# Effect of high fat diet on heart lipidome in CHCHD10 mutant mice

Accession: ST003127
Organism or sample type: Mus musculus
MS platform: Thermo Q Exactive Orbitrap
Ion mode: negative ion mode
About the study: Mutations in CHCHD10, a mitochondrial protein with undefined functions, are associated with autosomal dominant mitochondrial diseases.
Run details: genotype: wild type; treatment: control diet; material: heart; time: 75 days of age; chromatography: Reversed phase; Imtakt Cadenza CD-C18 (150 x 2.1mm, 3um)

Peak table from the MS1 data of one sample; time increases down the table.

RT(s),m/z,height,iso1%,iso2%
1235,652.5453,9.5e4,-,-
1235,940.5628,8.3e4,53,-
1235,867.5884,8.1e4,-,-
1235,843.5918,7.9e4,-,-
1235,453.2874,6.1e4,-,-
1235,788.6182,6.1e4,54,-
1235,642.5678,5.1e4,-,-
1236,662.5734,3.4e5,45,11
1236,762.6033,2.3e5,38,14
1236,715.4163,8.4e4,63,92
1236,735.4743,7.5e4,60,-
1236,870.6572,7.3e4,-,-
1236,902.7297,6.6e4,-,-
1236,379.1561,6.2e4,-,-
1236,751.3928,4.7e4,-,-
1237,758.5709,3.9e5,48,16
1237,873.5828,1.6e5,27,-
1237,894.6224,7.2e4,-,-
1237,862.5543,6.4e4,-,-
1237,658.5452,5.2e4,-,-
1238,590.5504,4.0e5,46,-
1238,822.6029,4.0e5,45,-
1238,1058.6981,1.1e5,53,-
1238,1007.6995,1.1e5,57,-
1238,945.6170,9.6e4,-,-
1238,826.5605,8.1e4,53,-
1238,944.7054,7.6e4,-,-
1238,725.4457,7.4e4,-,-
1238,980.6808,7.2e4,-,-
1238,814.5417,5.7e4,-,-
1240,886.6545,5.6e5,48,21
1240,928.6270,4.8e5,50,17
1240,877.6290,3.3e5,52,16
1240,936.6688,1.4e5,53,-
1240,777.6370,1.4e5,45,-
1240,996.6164,1.1e5,66,-
1240,808.5867,8.2e4,52,-
1240,1451.8581,7.9e4,55,-
1240,1078.6240,6.5e4,-,-
1240,884.7355,6.0e4,-,-
1240,954.6416,5.9e4,-,-
1240,1373.8419,5.0e4,30,70
1241,705.5791,2.7e5,51,-
1241,770.5320,1.5e5,36,-
1241,774.5809,1.3e5,-,-
1241,959.6419,9.9e4,-,-
1241,1011.6470,8.9e4,-,-
1241,680.5846,7.0e4,-,-
1241,787.5228,5.8e4,-,-
1242,846.5641,5.4e5,65,-
1242,993.6502,5.2e5,64,20
1242,688.5887,4.4e5,43,15
1242,796.5479,3.5e5,61,-
1242,872.6839,2.1e5,51,-
1242,851.6132,1.7e5,55,-
1242,998.7538,1.3e5,72,-
1242,695.5470,1.3e5,50,-
1242,692.3408,1.1e5,-,-
1242,841.5706,1.0e5,-,-
1242,971.6535,8.2e4,52,-
1242,678.5617,8.0e4,-,-
1242,800.6194,7.3e4,-,-
1242,1044.6101,5.9e4,-,-
1242,1198.8040,5.9e4,-,-
1242,1337.8622,5.7e4,81,-
1242,649.5136,4.8e4,-,-
1243,942.6519,5.1e5,54,17
1243,870.6223,3.9e5,55,-
1243,941.6359,2.7e5,-,-
1243,1591.2526,2.4e5,94,56
1243,987.6351,1.9e5,60,18
1243,1541.2377,1.5e5,110,70
1243,902.6095,1.4e5,42,-
1243,1061.6394,1.4e5,40,-
1243,813.5384,1.3e5,-,-
1243,909.6434,1.2e5,-,-
1243,214.4215,1.2e5,-,-
1243,1002.5995,1.0e5,72,-
1243,864.5661,9.5e4,-,-
1243,1055.6217,8.0e4,45,-
1243,1005.6064,7.4e4,77,-
1243,1408.0624,6.4e4,-,-
1243,824.6039,6.2e4,-,-
1243,901.7009,5.8e4,-,-
1243,214.6724,5.7e4,-,-
1244,1010.6415,1.6e5,-,-
1244,1009.6240,8.8e4,-,-
1244,932.6233,8.4e4,-,-
1244,775.5855,7.7e4,-,-
1245,1515.2238,1.4e5,69,-
1245,819.6617,9.3e4,53,-
1247,910.6542,2.1e5,-,-
1247,863.6886,1.2e5,59,-
1247,750.5815,9.7e4,51,-
1247,1395.0503,6.8e4,-,-
1248,846.6665,2.5e5,-,-
1248,883.6916,1.4e5,66,-
1248,814.6411,1.3e5,59,-
1248,872.6226,1.3e5,42,-
1248,1565.2364,1.3e5,87,79
1248,1019.5995,5.3e4,-,-
1249,832.6103,4.4e5,-,-
1249,915.6273,2.9e5,-,-
1249,883.6281,1.7e5,-,-
1249,207.9176,1.5e5,-,-
1249,976.5855,1.4e5,73,-
1249,891.6202,1.3e5,-,-
1249,1165.7587,1.1e5,-,-
1249,831.0201,7.1e4,34,-
1249,1097.8290,7.0e4,-,-
1249,832.2787,6.9e4,-,-
1249,979.5934,5.6e4,96,90
1249,676.5574,5.2e4,-,-
1250,968.6390,3.2e5,35,-
1250,961.6184,2.2e5,64,-
1250,918.6410,1.1e5,-,-
1250,983.6139,1.1e5,-,-
1250,945.6431,7.9e4,84,47
1250,208.1684,6.5e4,-,-
1251,894.6226,2.1e5,47,-
1251,912.6713,1.9e5,-,-
1251,972.7397,1.5e5,68,-
1251,709.5629,4.9e4,-,-
1252,889.6183,3.0e5,56,-
1252,816.5902,7.9e4,-,-
1252,892.6157,6.6e4,-,-
1254,807.6110,2.6e5,35,-
1254,870.6673,1.7e5,57,18
1254,848.5807,1.1e5,51,-
1254,1029.6038,7.7e4,58,-
1254,1137.7358,7.0e4,83,-
1254,1568.2532,6.1e4,49,-
1255,1215.7824,5.1e5,67,29
1255,1163.7511,3.8e5,71,-
1255,984.6251,2.2e5,62,17
1255,1035.6238,1.5e5,67,22
1255,933.6295,1.3e5,51,-
1255,906.6092,1.3e5,42,33
1255,1052.6133,1.1e5,43,-
1255,957.6058,1.0e5,45,-
1255,798.5636,7.1e4,-,-
1255,1018.5953,6.2e4,-,-
1255,974.5949,5.9e4,-,-
1256,612.5578,4.2e5,39,7
1256,792.5926,9.1e4,60,-
1256,812.5423,4.7e4,-,-
1257,629.5485,3.6e5,42,-
1257,822.5657,2.1e5,49,-
1257,839.5559,1.1e5,-,-
1257,1001.6140,5.7e4,-,-
1257,817.5741,4.9e4,-,-
1258,890.5509,6.4e4,-,-
1258,1061.6391,5.1e4,-,-
1260,844.6533,3.7e5,52,-
1260,673.5737,2.0e5,-,-
1260,769.6238,1.7e5,47,-
1260,1212.7521,1.6e5,-,-
1260,959.6462,4.9e4,50,-
1261,900.5996,5.7e4,-,-
1261,723.5790,5.3e4,-,-
1262,866.5916,1.1e5,76,-
1263,692.5447,1.5e5,55,-
1263,693.5795,8.0e4,60,-
1264,840.5752,3.8e5,56,21
1264,848.6173,2.5e5,53,-
1264,857.5659,2.1e5,45,-
1264,872.5794,1.5e5,70,-
1264,726.5812,1.5e5,-,-
1264,908.5613,1.2e5,56,-
1264,737.5949,1.2e5,68,-
1264,889.5689,1.1e5,-,-
1264,835.5827,9.2e4,44,-
1264,674.5780,8.0e4,-,-
1264,907.6944,7.0e4,85,-
1264,830.5461,6.8e4,-,-
1264,578.5510,5.6e4,-,-
1264,940.5664,5.0e4,-,-
1265,756.5885,5.2e5,44,11
1265,814.5582,1.4e5,51,-
1265,676.5889,1.3e5,-,-
1265,763.6102,1.2e5,53,-
1265,831.5542,1.1e5,53,-
1265,1024.7381,8.0e4,66,-
1265,824.5775,6.0e4,-,-
1265,1241.7960,6.0e4,75,-
1265,708.6166,5.4e4,-,-
1267,1004.7263,2.7e5,48,23
1267,563.5509,1.9e5,49,-
1267,743.6075,1.7e5,54,-
1267,1463.9596,1.4e5,102,-
1267,709.5508,9.0e4,62,-
1267,857.7374,6.6e4,-,-
1267,925.5517,6.5e4,-,-
1267,659.5540,5.9e4,-,-
1267,1050.7547,5.7e4,-,-
1268,656.5842,3.3e5,43,11
1268,750.6356,1.1e5,49,-
1268,890.5899,1.1e5,-,-
1268,889.7440,1.1e5,64,-
1268,875.7274,1.0e5,72,-
